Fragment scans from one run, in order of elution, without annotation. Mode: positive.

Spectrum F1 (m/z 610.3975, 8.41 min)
Peak m/z;abundance
227.2021;0.335
228.2064;0.048
323.1019;0.019
391.2947;0.019
411.3626;0.026
421.3445;0.019
423.3752;0.021
426.3775;0.019
607.4247;0.035
607.4567;0.051
607.9171;0.238
608.3002;0.026
608.4177;0.097
610.3984;1.000

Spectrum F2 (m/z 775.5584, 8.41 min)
Peak m/z;abundance
117.0894;0.033
215.1430;0.048
283.2647;0.035
309.2790;0.061
771.5093;0.076
771.6123;0.033
771.9815;0.044
772.0309;0.029
772.5029;0.084
772.5649;0.044
773.0307;0.050
773.5354;0.133
773.9803;0.053
775.5547;1.000

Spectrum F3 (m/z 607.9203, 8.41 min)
Peak m/z;abundance
227.2002;1.000
228.2061;0.092
251.1320;0.076
297.2448;0.086
309.2822;0.078
313.2755;0.136
411.3589;0.141
423.3621;0.071
475.3938;0.078
551.3696;0.080
604.9142;0.073
605.4238;0.300
606.0914;0.084
607.9268;0.568

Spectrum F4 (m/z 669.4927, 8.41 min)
Peak m/z;abundance
184.0762;0.103
283.2637;0.209
285.0137;0.147
309.2744;0.128
311.2937;0.340
355.0678;0.172
360.0256;0.101
429.0853;0.407
483.3847;0.137
651.4755;0.115
666.4293;0.140
666.9241;0.135
667.4495;0.240
669.4920;1.000

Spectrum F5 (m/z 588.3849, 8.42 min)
Peak m/z;abundance
175.1298;0.027
183.1775;0.057
227.2006;0.168
291.1565;0.024
427.2759;0.022
558.0092;0.025
559.0165;0.021
585.4308;0.031
585.4816;0.034
585.9077;0.073
586.0486;0.053
586.3987;0.094
586.8608;0.052
588.3872;1.000

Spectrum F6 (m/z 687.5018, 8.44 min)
Peak m/z;abundance
97.1028;0.010
161.1335;0.010
285.0201;0.010
309.2747;0.010
311.2956;0.018
339.3195;0.010
356.0693;0.011
375.2052;0.013
431.2384;0.010
684.4630;0.011
684.9722;0.028
685.4868;0.125
685.9486;0.016
687.5013;1.000

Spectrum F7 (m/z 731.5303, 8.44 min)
Peak m/z;abundance
109.0988;0.032
133.0844;0.029
309.2783;0.057
311.2924;0.039
339.3325;0.061
363.7701;0.025
402.2320;0.030
611.4382;0.033
711.3215;0.027
728.4905;0.074
729.5104;0.124
729.9392;0.059
729.9769;0.060
731.5269;1.000

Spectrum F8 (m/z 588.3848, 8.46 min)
Peak m/z;abundance
112.0746;0.043
227.2037;0.118
253.7269;0.045
289.1678;0.046
301.2051;0.050
411.3653;0.066
558.0193;0.084
569.4559;0.056
585.4088;0.061
585.9055;0.062
586.0480;0.127
586.3621;0.072
586.4055;0.125
588.3862;1.000

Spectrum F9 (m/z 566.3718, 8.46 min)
Peak m/z;abundance
111.0455;0.025
181.1237;0.029
227.2013;0.224
228.2047;0.030
293.1909;0.029
312.2171;0.033
423.3609;0.031
563.3782;0.049
564.3605;0.122
564.3903;0.075
564.4520;0.033
564.6094;0.029
564.8640;0.052
566.3721;1.000

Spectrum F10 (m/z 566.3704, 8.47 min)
Peak m/z;abundance
227.1992;0.141
228.2041;0.044
281.2553;0.010
302.2012;0.013
310.3124;0.016
315.1862;0.009
466.2930;0.009
525.3073;0.009
552.4990;0.010
563.3724;0.018
563.8986;0.019
564.3961;0.086
564.8596;0.026
566.3723;1.000

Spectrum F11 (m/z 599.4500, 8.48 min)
Peak m/z;abundance
89.0574;0.008
107.0878;0.009
145.1008;0.010
227.1259;0.007
299.2565;0.007
311.2931;0.017
411.3680;0.019
561.5048;0.009
580.4344;0.008
596.4147;0.008
596.6064;0.011
597.3818;0.011
597.4553;0.044
599.4487;1.000

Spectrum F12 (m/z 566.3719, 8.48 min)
Peak m/z;abundance
95.0481;0.039
95.0821;0.053
167.1086;0.033
201.1685;0.033
227.1981;0.208
279.1865;0.050
282.2745;0.035
294.1982;0.033
295.1856;0.033
423.3792;0.047
563.3821;0.043
563.4297;0.060
564.3901;0.058
566.3703;1.000

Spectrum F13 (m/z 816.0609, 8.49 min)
Peak m/z;abundance
175.1301;0.066
184.0765;0.040
283.2574;0.044
309.2739;0.082
313.1960;0.056
321.2406;0.044
812.0569;0.049
812.5363;0.109
812.5987;0.059
813.0387;0.190
813.5402;0.144
813.5843;0.198
814.5530;0.340
816.0642;1.000

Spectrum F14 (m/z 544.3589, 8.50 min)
Peak m/z;abundance
227.1994;0.084
258.2501;0.031
267.0791;0.032
362.1350;0.035
383.3294;0.030
505.4647;0.029
515.4225;0.034
541.2448;0.037
541.3010;0.034
541.3922;0.068
542.3404;0.039
542.4295;0.030
542.5823;0.034
544.3616;1.000

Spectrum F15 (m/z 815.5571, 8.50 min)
Peak m/z;abundance
83.0837;0.049
89.0578;0.034
117.0894;0.094
244.1635;0.053
309.2792;0.086
811.5046;0.045
811.5493;0.077
812.0272;0.152
812.5341;0.154
813.0426;0.170
813.0788;0.121
813.5748;0.223
814.0306;0.070
815.5579;1.000

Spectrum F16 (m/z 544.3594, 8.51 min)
Peak m/z;abundance
111.0861;0.032
165.0898;0.053
176.1588;0.032
195.0752;0.035
211.1814;0.033
219.1331;0.041
227.2049;0.145
259.8551;0.034
282.1929;0.033
286.2480;0.032
401.2378;0.034
542.3738;0.053
542.5439;0.090
544.3592;1.000

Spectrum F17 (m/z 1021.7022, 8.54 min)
Peak m/z;abundance
185.1284;0.009
219.1386;0.009
227.1991;0.091
228.1979;0.016
309.2871;0.008
1017.6735;0.050
1017.7445;0.075
1018.6658;0.014
1018.7530;0.036
1019.5401;0.011
1019.6632;0.038
1019.7579;0.021
1020.1534;0.018
1021.7034;1.000

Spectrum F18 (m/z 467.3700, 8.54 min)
Peak m/z;abundance
119.0802;0.049
135.1140;0.049
157.1087;0.067
178.1132;0.056
180.0997;0.049
185.1254;0.059
186.1572;0.083
240.9422;0.058
280.2433;0.050
295.1519;0.047
356.8893;0.049
375.1320;0.058
465.3498;0.101
467.3717;1.000

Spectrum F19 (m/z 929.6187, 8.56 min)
Peak m/z;abundance
121.1031;0.026
199.1357;0.037
227.1989;0.063
228.2070;0.031
309.2785;0.065
593.4386;0.029
925.5480;0.026
925.6178;0.054
926.5936;0.053
926.6632;0.055
927.0991;0.049
927.2428;0.024
927.6740;0.155
929.6163;1.000

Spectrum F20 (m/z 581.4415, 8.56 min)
Peak m/z;abundance
95.0863;0.115
151.0736;0.075
165.0768;0.113
169.0921;0.068
240.2319;0.068
311.2993;0.083
329.2065;0.088
560.5118;0.092
563.4358;0.081
565.2927;0.066
578.3848;0.120
578.4421;0.098
579.4406;0.092
581.4387;1.000

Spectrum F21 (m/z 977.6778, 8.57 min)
Peak m/z;abundance
227.2012;0.100
228.2035;0.033
777.4847;0.014
973.6505;0.020
973.7253;0.090
973.8288;0.009
974.1334;0.011
974.6487;0.026
974.7307;0.047
975.1513;0.009
975.6034;0.029
975.7243;0.008
976.1188;0.011
977.6768;1.000

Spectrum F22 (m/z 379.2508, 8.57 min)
Peak m/z;abundance
103.0489;0.045
193.0536;0.236
209.0488;0.596
210.0494;0.097
211.0584;0.102
293.1399;0.156
294.1467;0.056
295.1566;0.089
303.3165;0.043
319.1378;0.051
362.2434;0.045
377.0949;0.045
377.2277;0.044
379.2521;1.000

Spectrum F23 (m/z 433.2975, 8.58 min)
Peak m/z;abundance
164.9847;0.083
179.0020;0.298
180.9740;0.068
181.9829;0.057
194.9964;0.303
197.0103;0.232
198.9906;0.118
210.9929;0.081
213.0071;0.162
214.9838;0.090
229.0025;0.153
267.0980;0.073
413.3828;0.081
433.2993;1.000

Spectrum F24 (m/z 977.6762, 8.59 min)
Peak m/z;abundance
89.0635;0.010
227.2005;0.106
228.1990;0.027
309.2899;0.010
777.5042;0.016
972.7206;0.013
973.6294;0.023
973.7249;0.041
974.0745;0.011
974.6562;0.012
974.7375;0.030
975.6590;0.041
975.7188;0.015
977.6783;1.000

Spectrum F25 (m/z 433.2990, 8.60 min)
Peak m/z;abundance
179.0003;0.085
180.9822;0.062
194.9934;0.130
197.0118;0.132
198.0128;0.043
198.9909;0.051
210.9921;0.105
213.0058;0.087
214.9855;0.073
229.0020;0.128
267.0869;0.047
281.1073;0.073
413.3832;0.040
433.2979;1.000

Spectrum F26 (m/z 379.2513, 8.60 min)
Peak m/z;abundance
107.0844;0.092
151.0211;0.084
193.0545;0.500
194.9948;0.087
209.0484;0.968
210.0489;0.168
211.0640;0.084
212.0616;0.095
227.0439;0.104
277.1447;0.101
293.1420;0.497
294.1434;0.087
295.1586;0.173
379.2518;1.000

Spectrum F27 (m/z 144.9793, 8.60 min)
Peak m/z;abundance
121.9658;1.000
131.9614;0.246
144.9817;0.260

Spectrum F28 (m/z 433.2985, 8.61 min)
Peak m/z;abundance
164.9868;0.048
179.0008;0.202
180.9799;0.092
194.9951;0.124
195.9955;0.050
196.9764;0.057
197.0103;0.136
198.9913;0.075
210.9910;0.060
213.0079;0.074
214.9865;0.107
229.0009;0.119
281.1044;0.089
433.2984;1.000

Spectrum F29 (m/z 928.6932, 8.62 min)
Peak m/z;abundance
227.2010;1.000
228.2051;0.204
309.2727;0.050
925.5846;0.050
925.6695;0.102
926.6561;0.069
928.6913;0.399

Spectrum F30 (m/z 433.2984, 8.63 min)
Peak m/z;abundance
164.9844;0.036
178.9998;0.175
180.9803;0.093
194.9961;0.126
197.0114;0.118
198.9886;0.060
210.9895;0.055
213.0050;0.104
214.9851;0.045
229.0012;0.124
230.0015;0.031
267.0893;0.046
281.1025;0.077
433.2984;1.000
